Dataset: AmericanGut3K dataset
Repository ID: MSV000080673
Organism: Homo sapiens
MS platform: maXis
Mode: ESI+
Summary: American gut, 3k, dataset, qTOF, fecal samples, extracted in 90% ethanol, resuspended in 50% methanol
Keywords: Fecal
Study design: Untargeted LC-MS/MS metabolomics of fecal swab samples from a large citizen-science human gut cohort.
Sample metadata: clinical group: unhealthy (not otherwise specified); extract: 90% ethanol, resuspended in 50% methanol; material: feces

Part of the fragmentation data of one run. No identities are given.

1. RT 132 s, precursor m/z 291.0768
moz=289.0891 height=999
moz=291.0806 height=524
moz=231.0814 height=91
moz=245.0876 height=87
moz=249.0507 height=79
moz=178.9948 height=65
moz=131.0435 height=63
moz=133.0154 height=61
moz=145.0452 height=61
moz=221.0806 height=61
moz=148.0551 height=59
moz=182.9991 height=59
moz=125.0188 height=47
moz=151.0248 height=45

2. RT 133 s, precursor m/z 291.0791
moz=289.0869 height=999
moz=291.0785 height=909
moz=231.0897 height=131
moz=289.0077 height=107
moz=241.0004 height=96
moz=245.0384 height=96
moz=158.9986 height=93
moz=231.0159 height=93
moz=189.0416 height=90
moz=220.0287 height=90
moz=232.0936 height=86
moz=163.0340 height=79
moz=265.0899 height=79
moz=162.0875 height=76

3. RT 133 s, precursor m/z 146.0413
moz=146.0418 height=999
moz=126.0428 height=266
moz=132.0419 height=141
moz=133.0197 height=113
moz=113.0320 height=101
moz=117.9622 height=92
moz=117.0359 height=90
moz=80.0013 height=81
moz=126.0179 height=75
moz=74.9752 height=66

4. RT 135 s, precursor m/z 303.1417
moz=303.1410 height=999
moz=148.9237 height=89
moz=263.9065 height=84
moz=220.0610 height=81
moz=137.9655 height=79
moz=246.8893 height=79
moz=195.0768 height=73
moz=81.0464 height=70
moz=166.9727 height=65
moz=265.1693 height=65
moz=260.0901 height=62
moz=85.0665 height=60
moz=135.0090 height=54
moz=230.0733 height=54

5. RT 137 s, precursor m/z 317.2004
moz=87.0441 height=999
moz=263.1480 height=830
moz=175.0968 height=672
moz=264.1532 height=145
moz=131.0693 height=137
moz=157.0812 height=91
moz=89.0648 height=87
moz=176.0999 height=69
moz=281.1584 height=69
moz=265.1559 height=60
moz=113.0630 height=59
moz=283.0299 height=57
moz=298.1773 height=53
moz=303.1406 height=53

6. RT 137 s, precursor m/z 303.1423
moz=303.1416 height=999
moz=140.0315 height=53
moz=273.0905 height=45
moz=116.9884 height=44
moz=125.0233 height=36
moz=259.0262 height=36
moz=208.9535 height=35
moz=135.0430 height=33
moz=228.9756 height=32
moz=284.0723 height=32
moz=78.9832 height=27
moz=157.0171 height=27
moz=125.9881 height=24
moz=158.9951 height=24

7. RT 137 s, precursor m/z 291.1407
moz=291.1398 height=999
moz=259.1166 height=746
moz=260.1161 height=190
moz=227.9088 height=75
moz=284.9720 height=60
moz=289.0894 height=60
moz=205.0945 height=57
moz=136.9256 height=55
moz=104.0435 height=52
moz=138.9124 height=52

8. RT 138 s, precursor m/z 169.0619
moz=160.0559 height=999
moz=116.0296 height=112
moz=117.0402 height=74
moz=86.9619 height=63
moz=161.0564 height=63
moz=151.0729 height=52

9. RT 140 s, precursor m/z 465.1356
moz=465.1391 height=999
moz=195.0632 height=103
moz=404.0410 height=74
moz=89.0581 height=72
moz=221.0767 height=70
moz=143.0379 height=65
moz=363.0276 height=65
moz=448.5107 height=63
moz=341.1169 height=61
moz=405.4911 height=59
moz=259.1274 height=57
moz=456.0459 height=55
moz=115.0777 height=53
moz=229.9199 height=53

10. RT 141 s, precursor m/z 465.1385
moz=465.1381 height=999
moz=463.0927 height=143
moz=239.0888 height=100
moz=366.0644 height=79
moz=394.1530 height=79
moz=133.0894 height=77
moz=376.9642 height=68
moz=463.2072 height=66
moz=195.0623 height=61
moz=277.0948 height=61
moz=390.0103 height=61
moz=223.0300 height=57
moz=272.8931 height=57
moz=314.8836 height=57

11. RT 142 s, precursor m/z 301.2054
moz=283.1753 height=999
moz=133.0857 height=254
moz=89.0592 height=250
moz=177.1117 height=153
moz=284.1797 height=133
moz=285.1825 height=27
moz=195.1190 height=24

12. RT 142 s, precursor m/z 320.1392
moz=320.1399 height=999
moz=275.1091 height=186
moz=303.1404 height=99
moz=261.1307 height=91
moz=145.0129 height=51
moz=243.1219 height=51
moz=277.1022 height=44
moz=88.9161 height=38
moz=278.0000 height=33
moz=137.0553 height=31
moz=159.0797 height=30
moz=187.1049 height=30

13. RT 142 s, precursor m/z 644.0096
moz=305.1566 height=999
moz=641.0120 height=281
moz=602.0307 height=176
moz=446.9858 height=103
moz=389.9807 height=97
moz=453.9792 height=97
moz=546.2104 height=88
moz=307.1787 height=85
moz=639.9758 height=85
moz=363.1247 height=82
moz=582.0252 height=82
moz=633.8048 height=82
moz=238.0895 height=76
moz=525.5735 height=76

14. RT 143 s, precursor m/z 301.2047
moz=283.1751 height=999
moz=133.0855 height=294
moz=89.0593 height=236
moz=284.1780 height=137
moz=177.1121 height=107
moz=285.1808 height=32
moz=195.1234 height=25
moz=239.1498 height=20

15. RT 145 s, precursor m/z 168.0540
moz=168.0549 height=999
moz=139.0525 height=184
moz=126.0429 height=120
moz=84.9611 height=73
moz=113.0361 height=48
moz=125.0541 height=48
moz=151.0292 height=39
moz=117.0376 height=36
moz=100.9888 height=34
moz=144.0020 height=33
moz=146.0406 height=33
moz=148.0375 height=33
moz=127.9712 height=29
moz=126.9854 height=25

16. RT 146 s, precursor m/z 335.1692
moz=303.1407 height=999
moz=335.1716 height=710
moz=333.1140 height=231
moz=304.1479 height=63
moz=247.0916 height=48
moz=253.0713 height=48
moz=272.0773 height=45
moz=282.8514 height=43
moz=115.0377 height=42
moz=331.1106 height=42
moz=273.0923 height=40
moz=241.0346 height=37
moz=227.1966 height=34
moz=259.0058 height=34

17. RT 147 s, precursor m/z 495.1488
moz=495.1488 height=999
moz=375.1935 height=201
moz=493.1658 height=138
moz=415.9158 height=80
moz=401.7043 height=69
moz=212.1256 height=65
moz=356.8846 height=59
moz=257.9912 height=54
moz=321.1258 height=54
moz=91.0521 height=52
moz=239.0906 height=50
moz=217.1022 height=44
moz=407.2130 height=44
moz=158.9266 height=40

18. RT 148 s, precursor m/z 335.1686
moz=335.1671 height=999
moz=303.1381 height=669
moz=178.0255 height=177
moz=107.0861 height=118
moz=265.9654 height=104
moz=147.0645 height=87
moz=227.2017 height=87
moz=330.9398 height=87
moz=184.9819 height=83
moz=283.1857 height=83
moz=333.1151 height=83
moz=99.0789 height=76
moz=209.0077 height=76
moz=318.1370 height=76

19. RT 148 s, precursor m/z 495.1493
moz=495.1490 height=999
moz=415.1438 height=111
moz=376.2008 height=83
moz=493.1240 height=81
moz=197.0466 height=68
moz=221.0684 height=68
moz=375.2076 height=68
moz=296.8596 height=63
moz=398.9619 height=63
moz=399.2699 height=63
moz=153.0329 height=61
moz=467.7555 height=61
moz=194.8900 height=58
moz=176.1078 height=55

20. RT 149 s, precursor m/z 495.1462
moz=495.1484 height=999
moz=479.2258 height=113
moz=375.1911 height=102
moz=142.9374 height=97
moz=433.8915 height=97
moz=242.7472 height=87
moz=480.2197 height=84
moz=278.1186 height=81
moz=237.1090 height=79
moz=239.0224 height=76
moz=177.1076 height=73
moz=377.1009 height=68
moz=182.0815 height=60
moz=469.0038 height=60

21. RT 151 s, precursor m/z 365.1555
moz=363.1623 height=999
moz=365.1567 height=705
moz=319.1347 height=23
moz=305.1525 height=21
moz=347.1675 height=20

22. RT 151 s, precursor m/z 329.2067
moz=89.0592 height=999
moz=133.0857 height=871
moz=327.2007 height=744
moz=177.1117 height=344
moz=134.0886 height=111
moz=221.1391 height=85
moz=283.1760 height=61
moz=239.1483 height=50
moz=90.0631 height=49
moz=178.1146 height=44
moz=329.2046 height=36
moz=195.1210 height=33
moz=284.1797 height=33
moz=87.0450 height=22

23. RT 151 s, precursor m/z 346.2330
moz=327.2013 height=999
moz=133.0856 height=494
moz=89.0592 height=393
moz=328.2036 height=309
moz=177.1115 height=184
moz=344.2270 height=62
moz=329.2061 height=52
moz=221.1380 height=42
moz=134.0895 height=34
moz=283.1743 height=32
moz=239.1479 height=28
moz=90.0629 height=28
moz=178.1138 height=26
moz=183.0764 height=26

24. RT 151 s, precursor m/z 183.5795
moz=161.0645 height=999
moz=139.0504 height=777
moz=126.0434 height=543
moz=145.0171 height=319
moz=141.9589 height=215
moz=163.0308 height=207
moz=148.0574 height=106
moz=124.9905 height=95
moz=161.0173 height=65
moz=100.9915 height=63
moz=135.0437 height=63
moz=160.9446 height=63
moz=117.0379 height=57
moz=123.9650 height=53

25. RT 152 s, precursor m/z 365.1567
moz=363.1624 height=999
moz=365.1602 height=138
moz=305.1569 height=115

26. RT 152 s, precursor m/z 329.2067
moz=133.0855 height=999
moz=89.0593 height=926
moz=327.2009 height=885
moz=177.1113 height=392
moz=134.0888 height=88
moz=239.1500 height=75
moz=221.1377 height=70
moz=178.1152 height=69
moz=283.1738 height=67
moz=90.0620 height=52
moz=195.1210 height=32
moz=329.2086 height=32
moz=87.0432 height=24
moz=284.1786 height=24

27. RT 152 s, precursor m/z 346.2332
moz=327.2014 height=999
moz=89.0592 height=478
moz=133.0857 height=447
moz=328.2048 height=323
moz=177.1117 height=199
moz=344.2303 height=57
moz=329.2087 height=56
moz=283.1751 height=43
moz=134.0885 height=40
moz=221.1377 height=39
moz=178.1151 height=36
moz=239.1489 height=29
moz=90.0621 height=27
moz=87.0441 height=22

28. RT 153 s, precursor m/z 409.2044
moz=409.2064 height=999
moz=391.1935 height=243
moz=392.1926 height=77
moz=407.2003 height=47
moz=207.0524 height=34
moz=365.1464 height=29
moz=267.0010 height=28
moz=358.0267 height=25
moz=218.9236 height=23
moz=407.1437 height=19
moz=317.0983 height=18
moz=371.2315 height=18
moz=344.9539 height=17
moz=117.9349 height=16

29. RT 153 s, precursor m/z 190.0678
moz=190.0672 height=999
moz=161.0653 height=359
moz=139.0541 height=168
moz=168.0553 height=121
moz=130.0468 height=59
moz=157.0669 height=59
moz=177.0011 height=44
moz=145.0176 height=42
moz=149.9649 height=42
moz=169.0199 height=35
moz=106.9679 height=32
moz=163.0225 height=32
moz=177.0377 height=30
moz=139.9801 height=29

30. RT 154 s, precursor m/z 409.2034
moz=409.2035 height=999
moz=391.1913 height=253
moz=407.1843 height=101
moz=392.1931 height=94
moz=365.1543 height=32
moz=277.0942 height=27
moz=168.9880 height=26
moz=81.0312 height=26
moz=252.8760 height=26
moz=351.1068 height=26
moz=211.0952 height=24
moz=258.1087 height=23
moz=207.0415 height=22
moz=164.9189 height=20

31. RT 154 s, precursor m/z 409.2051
moz=409.2052 height=999
moz=391.1910 height=310
moz=392.1948 height=85
moz=407.1866 height=76
moz=385.0011 height=49
moz=163.0274 height=47
moz=285.9678 height=41
moz=334.6736 height=38
moz=123.1187 height=36
moz=316.0016 height=32
moz=141.9622 height=31
moz=245.0768 height=31
moz=371.2926 height=30
moz=393.2094 height=29

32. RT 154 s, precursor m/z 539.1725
moz=539.1747 height=999
moz=419.2253 height=195
moz=523.2420 height=58
moz=371.1675 height=57
moz=483.0001 height=57
moz=510.1085 height=57
moz=415.7143 height=49
moz=153.0283 height=45
moz=537.2013 height=45
moz=133.0878 height=44
moz=437.2159 height=44
moz=124.9975 height=42
moz=493.0151 height=42
moz=239.0831 height=41

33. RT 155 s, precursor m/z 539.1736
moz=539.1747 height=999
moz=523.2493 height=100
moz=419.2260 height=82
moz=537.2015 height=49
moz=439.2445 height=33
moz=265.7928 height=32
moz=261.0413 height=31
moz=267.7580 height=30
moz=519.0906 height=30
moz=379.9966 height=30
moz=324.1186 height=29
moz=511.1674 height=27
moz=235.1183 height=26
moz=458.1332 height=23

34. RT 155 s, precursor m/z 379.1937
moz=379.1927 height=999
moz=377.1418 height=863
moz=319.1367 height=162
moz=140.9963 height=150
moz=348.1678 height=118
moz=347.1596 height=115
moz=89.0589 height=107
moz=305.1547 height=101
moz=158.9671 height=90
moz=297.9994 height=87
moz=320.1407 height=84
moz=181.0314 height=75
moz=339.1566 height=75
moz=218.1099 height=72

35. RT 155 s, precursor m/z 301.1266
moz=301.1254 height=999
moz=237.0177 height=25
moz=200.0637 height=24
moz=133.0880 height=23
moz=227.1103 height=23
moz=87.0450 height=22
moz=89.0595 height=21
moz=284.1740 height=20
moz=283.1724 height=18
moz=175.0939 height=16
moz=299.1225 height=16
moz=263.0594 height=15
moz=160.0959 height=14
moz=229.0648 height=12

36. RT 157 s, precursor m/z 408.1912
moz=408.1904 height=999
moz=363.1670 height=182
moz=275.1071 height=34

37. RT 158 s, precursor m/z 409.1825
moz=407.1885 height=999
moz=409.1822 height=493

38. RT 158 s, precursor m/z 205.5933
moz=183.0788 height=999
moz=161.0647 height=943
moz=145.0181 height=393
moz=163.0262 height=275
moz=139.0501 height=182
moz=126.0436 height=151
moz=181.0378 height=90
moz=152.0536 height=80
moz=189.0427 height=72
moz=174.0721 height=69
moz=184.0840 height=68
moz=149.0563 height=53
moz=122.0409 height=48
moz=124.9953 height=45

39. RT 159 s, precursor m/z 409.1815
moz=407.1886 height=999
moz=409.1844 height=271
moz=349.1824 height=83
moz=350.1856 height=21

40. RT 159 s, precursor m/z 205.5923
moz=161.0638 height=999
moz=183.0779 height=630
moz=189.0434 height=341
moz=145.0176 height=336
moz=139.0510 height=328
moz=163.0273 height=188
moz=181.0373 height=93
moz=162.0952 height=88
moz=126.0434 height=86
moz=184.0539 height=52
moz=141.0462 height=46
moz=143.0027 height=42
moz=142.9687 height=41
moz=184.0729 height=41

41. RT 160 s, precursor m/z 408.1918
moz=408.1918 height=999
moz=349.1844 height=500
moz=350.1850 height=103

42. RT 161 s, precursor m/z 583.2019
moz=583.1987 height=999
moz=483.2675 height=169
moz=393.4771 height=106
moz=424.7470 height=95
moz=463.2508 height=93
moz=545.4599 height=93
moz=271.0338 height=89
moz=581.2059 height=80
moz=518.9810 height=76
moz=112.9907 height=74
moz=156.0067 height=74
moz=320.0420 height=74
moz=462.9758 height=72
moz=481.2546 height=72

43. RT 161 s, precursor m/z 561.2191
moz=293.0136 height=999
moz=481.2666 height=425
moz=482.2644 height=152
moz=294.0129 height=91
moz=271.0366 height=73
moz=179.0219 height=57
moz=297.9875 height=54
moz=483.2556 height=47
moz=248.1409 height=43
moz=344.0043 height=43
moz=539.0349 height=41
moz=247.0524 height=39
moz=348.1815 height=39
moz=505.1451 height=38

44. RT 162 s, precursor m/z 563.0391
moz=293.0133 height=999
moz=294.0187 height=181
moz=295.0124 height=144
moz=481.2564 height=95
moz=271.0330 height=59
moz=482.2661 height=54
moz=296.0161 height=30
moz=271.0647 height=22
moz=271.9968 height=22
moz=158.0083 height=21

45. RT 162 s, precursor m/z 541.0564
moz=271.0320 height=999
moz=156.0112 height=512
moz=272.0339 height=154
moz=273.0261 height=73
moz=157.0138 height=46
moz=158.0088 height=41
moz=270.9848 height=28
moz=92.0496 height=20

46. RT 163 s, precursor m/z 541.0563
moz=271.0317 height=999
moz=156.0111 height=424
moz=272.0331 height=118
moz=273.0258 height=73
moz=108.0458 height=24

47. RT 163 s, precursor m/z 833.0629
moz=293.0142 height=999
moz=563.0403 height=143
moz=294.0143 height=124
moz=295.0101 height=90
moz=564.0417 height=39
moz=565.0331 height=25

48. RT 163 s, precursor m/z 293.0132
moz=293.0152 height=999
moz=172.0851 height=104
moz=190.0945 height=88
moz=267.9343 height=79
moz=276.8475 height=79
moz=135.0089 height=76
moz=119.0876 height=70
moz=230.8747 height=70
moz=105.0347 height=64
moz=250.0558 height=64
moz=232.9324 height=61
moz=236.0903 height=61
moz=247.0134 height=61
moz=169.0161 height=52

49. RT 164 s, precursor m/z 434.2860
moz=415.2535 height=999
moz=133.0855 height=368
moz=89.0594 height=351
moz=432.2803 height=276
moz=416.2571 height=233
moz=177.1117 height=196
moz=221.1381 height=60
moz=417.2589 height=47
moz=265.1647 height=35
moz=371.2265 height=34
moz=327.2007 height=26
moz=178.1151 height=24
moz=134.0891 height=23

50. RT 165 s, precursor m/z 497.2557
moz=497.2581 height=999
moz=453.2021 height=931
moz=479.2401 height=339
moz=437.2404 height=225
moz=454.2162 height=209
moz=495.2415 height=191
moz=207.0534 height=151
moz=277.0916 height=124
moz=251.0775 height=114
moz=409.1682 height=90
moz=233.0730 height=81
moz=322.1369 height=78
moz=439.2646 height=72
moz=408.9759 height=65

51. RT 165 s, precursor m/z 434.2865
moz=415.2541 height=999
moz=133.0855 height=409
moz=89.0593 height=350
moz=432.2805 height=325
moz=416.2565 height=216
moz=177.1116 height=190
moz=221.1377 height=72
moz=417.2596 height=52
moz=227.1042 height=35
moz=371.2265 height=33
moz=134.0889 height=26
moz=265.1642 height=26
moz=327.2020 height=23

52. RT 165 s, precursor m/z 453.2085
moz=451.2146 height=999
moz=453.2110 height=644
moz=393.2070 height=40

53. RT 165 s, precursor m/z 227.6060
moz=205.0912 height=999
moz=183.0793 height=580
moz=161.0651 height=521
moz=207.0542 height=452
moz=189.0448 height=279
moz=145.0189 height=218
moz=139.0501 height=190
moz=163.0301 height=177
moz=100.9917 height=127
moz=174.0740 height=78
moz=126.0464 height=77
moz=89.0598 height=71
moz=148.0595 height=69
moz=130.0465 height=67

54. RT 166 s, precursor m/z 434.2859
moz=415.2539 height=999
moz=133.0855 height=381
moz=89.0594 height=372
moz=432.2804 height=324
moz=416.2581 height=236
moz=177.1120 height=201
moz=221.1375 height=66
moz=417.2607 height=49
moz=371.2285 height=36
moz=134.0891 height=35
moz=265.1655 height=30
moz=327.2014 height=30
moz=90.0627 height=24
moz=309.1912 height=23

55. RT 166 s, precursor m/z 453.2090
moz=451.2151 height=999
moz=453.2124 height=168
moz=393.2095 height=108
moz=394.2130 height=20

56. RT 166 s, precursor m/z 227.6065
moz=205.0920 height=999
moz=183.0804 height=467
moz=161.0646 height=436
moz=207.0553 height=355
moz=145.0207 height=267
moz=189.0437 height=235
moz=163.0287 height=201
moz=181.0390 height=167
moz=206.0924 height=119
moz=139.0514 height=109
moz=126.0417 height=79
moz=212.1274 height=70
moz=174.0722 height=66
moz=146.0433 height=64

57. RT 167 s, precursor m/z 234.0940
moz=234.0924 height=999
moz=205.0937 height=479
moz=161.0638 height=244
moz=183.0795 height=173
moz=174.0701 height=105
moz=196.0904 height=105
moz=147.0419 height=103
moz=149.8118 height=97
moz=203.0560 height=89
moz=201.8703 height=78
moz=119.8625 height=68
moz=177.0617 height=68
moz=213.0783 height=68
moz=190.0439 height=66

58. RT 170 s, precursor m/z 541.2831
moz=541.2834 height=999
moz=523.2745 height=246
moz=539.2512 height=88
moz=524.2861 height=46
moz=416.6999 height=37
moz=444.7293 height=32
moz=87.0411 height=30
moz=142.0348 height=30
moz=261.1217 height=30
moz=188.0285 height=29
moz=242.0626 height=29
moz=378.7058 height=29
moz=356.1227 height=26
moz=479.2499 height=26

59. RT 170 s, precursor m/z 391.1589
moz=391.1584 height=999
moz=189.0569 height=100
moz=363.1759 height=88
moz=162.9830 height=85
moz=389.1777 height=80
moz=193.0626 height=71
moz=251.1153 height=71
moz=333.1500 height=68
moz=344.1822 height=68
moz=154.9846 height=65
moz=184.9510 height=65
moz=389.2458 height=65
moz=195.1082 height=60
moz=296.0018 height=57

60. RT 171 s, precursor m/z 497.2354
moz=495.2418 height=999
moz=497.2360 height=618
moz=393.2107 height=21

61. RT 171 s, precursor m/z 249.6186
moz=227.1035 height=999
moz=207.0545 height=593
moz=205.0912 height=496
moz=183.0781 height=349
moz=233.0677 height=320
moz=161.0648 height=310
moz=196.0868 height=225
moz=189.0423 height=193
moz=145.0153 height=140
moz=163.0274 height=104
moz=174.0765 height=96
moz=181.0325 height=65
moz=89.0594 height=61
moz=152.0585 height=57

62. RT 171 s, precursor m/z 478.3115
moz=459.2800 height=999
moz=476.3062 height=483
moz=133.0856 height=483
moz=89.0593 height=436
moz=177.1123 height=232
moz=460.2837 height=226
moz=221.1382 height=82
moz=461.2861 height=50
moz=265.1635 height=43
moz=415.2536 height=42
moz=249.1175 height=41
moz=478.3115 height=34
moz=134.0892 height=32
moz=371.2278 height=27

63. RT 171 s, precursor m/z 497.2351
moz=495.2410 height=999
moz=497.2372 height=503
moz=437.2339 height=20

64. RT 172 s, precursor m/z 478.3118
moz=459.2807 height=999
moz=476.3064 height=511
moz=89.0593 height=504
moz=133.0855 height=483
moz=177.1117 height=264
moz=460.2836 height=256
moz=221.1383 height=89
moz=461.2851 height=54
moz=265.1655 height=42
moz=415.2535 height=37
moz=134.0892 height=33
moz=309.1917 height=31
moz=178.1161 height=28
moz=478.3122 height=28

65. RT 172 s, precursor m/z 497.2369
moz=495.2408 height=999
moz=497.2387 height=140
moz=437.2361 height=103

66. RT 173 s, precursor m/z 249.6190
moz=227.1051 height=999
moz=189.0438 height=521
moz=205.0890 height=417
moz=233.0696 height=327
moz=207.0551 height=306
moz=174.0711 height=268
moz=145.0166 height=258
moz=161.0607 height=244
moz=163.0288 height=218
moz=139.0577 height=106
moz=181.0388 height=101
moz=196.0860 height=101
moz=93.8562 height=93
moz=208.0625 height=93

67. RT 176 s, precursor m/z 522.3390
moz=503.3059 height=999
moz=520.3326 height=873
moz=133.0855 height=478
moz=89.0593 height=467
moz=504.3094 height=236
moz=177.1121 height=217
moz=221.1379 height=72
moz=505.3109 height=53
moz=522.3370 height=49
moz=265.1640 height=43
moz=459.2816 height=36
moz=87.0440 height=33
moz=134.0891 height=32
moz=309.1900 height=29

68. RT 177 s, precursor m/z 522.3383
moz=503.3065 height=999
moz=520.3330 height=834
moz=89.0593 height=451
moz=133.0857 height=440
moz=504.3096 height=228
moz=177.1118 height=200
moz=221.1380 height=66
moz=505.3119 height=55
moz=522.3384 height=48
moz=265.1635 height=40
moz=459.2791 height=37
moz=134.0891 height=31
moz=309.1905 height=28
moz=87.0438 height=28

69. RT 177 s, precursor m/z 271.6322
moz=249.1179 height=999
moz=233.0694 height=646
moz=207.0560 height=645
moz=227.1039 height=565
moz=251.0797 height=508
moz=189.0435 height=476
moz=161.0629 height=462
moz=163.0290 height=397
moz=145.0172 height=324
moz=183.0775 height=249
moz=139.0517 height=232
moz=205.0906 height=206
moz=196.0862 height=196
moz=218.1002 height=150

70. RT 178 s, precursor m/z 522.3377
moz=503.3059 height=999
moz=520.3328 height=873
moz=133.0857 height=497
moz=89.0594 height=455
moz=504.3096 height=218
moz=177.1116 height=208
moz=221.1373 height=69
moz=505.3103 height=52
moz=522.3388 height=49
moz=265.1648 height=34
moz=87.0434 height=30
moz=134.0890 height=29
moz=459.2787 height=26
moz=309.1904 height=26

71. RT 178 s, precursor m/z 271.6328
moz=249.1172 height=999
moz=227.1037 height=406
moz=233.0718 height=314
moz=251.0794 height=287
moz=145.0175 height=229
moz=183.0784 height=224
moz=196.0853 height=180
moz=89.0574 height=164
moz=207.0495 height=158
moz=189.0430 height=128
moz=161.0667 height=118
moz=163.0299 height=104
moz=139.0523 height=102
moz=240.1152 height=78

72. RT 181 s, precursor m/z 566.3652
moz=564.3593 height=999
moz=547.3328 height=683
moz=133.0858 height=348
moz=89.0592 height=336
moz=548.3359 height=175
moz=177.1119 height=158
moz=566.3649 height=69
moz=221.1373 height=47
moz=549.3394 height=40
moz=87.0439 height=34
moz=134.0889 height=26
moz=309.1900 height=24
moz=265.1640 height=21

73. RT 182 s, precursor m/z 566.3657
moz=564.3595 height=999
moz=547.3329 height=681
moz=133.0857 height=299
moz=89.0594 height=285
moz=548.3370 height=157
moz=177.1124 height=135
moz=566.3628 height=67
moz=221.1388 height=44
moz=549.3387 height=43
moz=265.1642 height=31
moz=309.1900 height=25
moz=87.0439 height=21
moz=134.0893 height=20

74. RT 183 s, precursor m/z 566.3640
moz=564.3588 height=999
moz=547.3333 height=670
moz=133.0858 height=376
moz=89.0594 height=346
moz=177.1118 height=139
moz=548.3362 height=138
moz=221.1387 height=52
moz=566.3661 height=49
moz=549.3397 height=35
moz=87.0440 height=29
moz=134.0894 height=25
moz=309.1898 height=23
moz=265.1642 height=22
moz=131.0712 height=21

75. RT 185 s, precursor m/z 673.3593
moz=673.3608 height=999
moz=655.3481 height=346
moz=671.3418 height=302
moz=613.3456 height=171
moz=656.2947 height=105
moz=629.3019 height=100
moz=629.5070 height=97
moz=671.2930 height=85
moz=219.1192 height=76
moz=129.0669 height=73
moz=655.4105 height=73
moz=557.5122 height=71
moz=252.0789 height=66
moz=569.3181 height=66

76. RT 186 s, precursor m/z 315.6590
moz=315.6585 height=999
moz=293.1436 height=235
moz=207.0546 height=179
moz=233.0705 height=174
moz=251.0807 height=170
moz=189.0440 height=137
moz=277.0968 height=123
moz=89.0589 height=98
moz=163.0276 height=84
moz=218.0983 height=84
moz=196.0872 height=80
moz=145.0172 height=67
moz=166.0912 height=65
moz=144.0753 height=51

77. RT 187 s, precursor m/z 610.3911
moz=608.3854 height=999
moz=591.3589 height=484
moz=89.0592 height=282
moz=133.0856 height=277
moz=177.1122 height=130
moz=592.3622 height=125
moz=610.3918 height=59
moz=221.1375 height=42
moz=87.0431 height=29
moz=593.3647 height=29
moz=134.0891 height=22
moz=265.1645 height=21
moz=131.0698 height=21

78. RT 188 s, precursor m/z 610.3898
moz=608.3845 height=999
moz=591.3580 height=471
moz=133.0857 height=301
moz=89.0593 height=217
moz=592.3647 height=146
moz=177.1124 height=101
moz=610.3947 height=76
moz=593.3636 height=34
moz=221.1393 height=28
moz=265.1620 height=26

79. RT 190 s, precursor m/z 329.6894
moz=89.0593 height=999
moz=133.0856 height=868
moz=144.0770 height=835
moz=166.0894 height=396
moz=177.1120 height=321
moz=188.1026 height=267
moz=210.1145 height=177
moz=221.1361 height=154
moz=265.1674 height=110
moz=90.0628 height=45
moz=189.1065 height=45
moz=283.1716 height=41
moz=261.1278 height=39
moz=309.1962 height=39

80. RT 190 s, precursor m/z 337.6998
moz=89.0594 height=999
moz=144.0770 height=628
moz=210.1154 height=487
moz=133.0854 height=472
moz=315.1575 height=470
moz=188.1040 height=417
moz=166.0903 height=416
moz=207.0551 height=351
moz=218.0994 height=337
moz=189.0443 height=264
moz=233.0668 height=261
moz=277.0958 height=237
moz=321.1175 height=183
moz=177.1088 height=167

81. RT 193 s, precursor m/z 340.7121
moz=133.0856 height=999
moz=89.0594 height=832
moz=177.1122 height=429
moz=102.0675 height=264
moz=124.0809 height=244
moz=155.0990 height=242
moz=80.0543 height=197
moz=146.0940 height=90
moz=199.1266 height=65
moz=87.0422 height=64
moz=221.1387 height=63
moz=90.0628 height=56
moz=111.0721 height=38
moz=131.0692 height=37

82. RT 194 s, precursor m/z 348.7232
moz=89.0591 height=999
moz=133.0853 height=939
moz=177.1123 height=501
moz=144.0769 height=212
moz=102.0683 height=162
moz=155.0977 height=151
moz=221.1379 height=144
moz=166.0897 height=128
moz=188.1026 height=118
moz=340.2108 height=110
moz=199.1259 height=106
moz=124.0807 height=106
moz=146.0940 height=75
moz=168.1076 height=64

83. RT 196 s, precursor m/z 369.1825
moz=369.1852 height=999
moz=179.0019 height=78
moz=144.0899 height=72
moz=103.0737 height=67
moz=367.6654 height=56
moz=117.0888 height=53
moz=175.0979 height=50
moz=133.0845 height=49
moz=333.1753 height=48
moz=193.0529 height=46
moz=339.9892 height=46
moz=351.2094 height=46
moz=229.9336 height=45
moz=265.1708 height=45

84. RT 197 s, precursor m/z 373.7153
moz=89.0593 height=999
moz=133.0853 height=528
moz=166.0893 height=518
moz=144.0767 height=505
moz=188.1025 height=264
moz=177.1134 height=208
moz=221.1356 height=154
moz=210.1136 height=78
moz=232.1283 height=73
moz=178.1152 height=64
moz=134.0887 height=50
moz=254.1462 height=43
moz=90.0639 height=41
moz=373.7198 height=37

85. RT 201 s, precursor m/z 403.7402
moz=89.0590 height=999
moz=133.0856 height=845
moz=166.0904 height=599
moz=395.2279 height=575
moz=188.1040 height=418
moz=177.1111 height=385
moz=144.0777 height=332
moz=210.1168 height=331
moz=232.1291 height=226
moz=395.7315 height=207
moz=384.7382 height=185
moz=384.2410 height=173
moz=254.1437 height=149
moz=221.1394 height=147

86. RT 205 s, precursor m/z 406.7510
moz=89.0597 height=999
moz=133.0853 height=894
moz=177.1131 height=404
moz=155.1003 height=323
moz=199.1236 height=289
moz=146.0926 height=141
moz=221.1398 height=129
moz=102.0673 height=107
moz=124.0798 height=106
moz=111.0742 height=75
moz=243.1541 height=75
moz=90.0620 height=60
moz=134.0896 height=52
moz=168.1098 height=51

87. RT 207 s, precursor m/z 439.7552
moz=133.0857 height=999
moz=89.0587 height=992
moz=177.1128 height=598
moz=166.0904 height=486
moz=144.0774 height=431
moz=188.1046 height=264
moz=210.1157 height=260
moz=232.1306 height=154
moz=134.0904 height=138
moz=428.7632 height=137
moz=221.1356 height=126
moz=90.0630 height=118
moz=199.1303 height=91
moz=155.0972 height=83

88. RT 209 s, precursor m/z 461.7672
moz=89.0595 height=999
moz=133.0854 height=917
moz=177.1112 height=619
moz=166.0897 height=370
moz=188.1040 height=272
moz=144.0766 height=253
moz=134.0877 height=205
moz=232.1304 height=196
moz=80.0546 height=194
moz=199.1252 height=171
moz=221.1354 height=150
moz=87.0423 height=112
moz=102.0688 height=111
moz=210.1166 height=102

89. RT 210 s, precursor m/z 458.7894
moz=133.0859 height=999
moz=89.0594 height=921
moz=177.1125 height=807
moz=221.1367 height=389
moz=199.1259 height=208
moz=457.2342 height=199
moz=155.1012 height=197
moz=144.0767 height=167
moz=188.1041 height=166
moz=243.1510 height=159
moz=166.0918 height=154
moz=450.2827 height=146
moz=131.0694 height=108
moz=87.0453 height=107

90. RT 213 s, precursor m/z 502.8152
moz=89.0596 height=999
moz=133.0847 height=849
moz=501.2621 height=820
moz=177.1122 height=735
moz=221.1382 height=469
moz=199.1267 height=234
moz=166.0907 height=207
moz=144.0783 height=157
moz=188.1034 height=148
moz=155.0989 height=137
moz=243.1514 height=135
moz=232.1298 height=114
moz=124.0806 height=82
moz=254.1457 height=78

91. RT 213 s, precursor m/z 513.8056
moz=133.0857 height=999
moz=89.0595 height=661
moz=177.1135 height=503
moz=513.7979 height=368
moz=505.2891 height=363
moz=166.0883 height=240
moz=188.1034 height=218
moz=210.1170 height=201
moz=221.1382 height=176
moz=232.1305 height=166
moz=505.7953 height=138
moz=254.1429 height=133
moz=502.8131 height=119
moz=506.2940 height=119
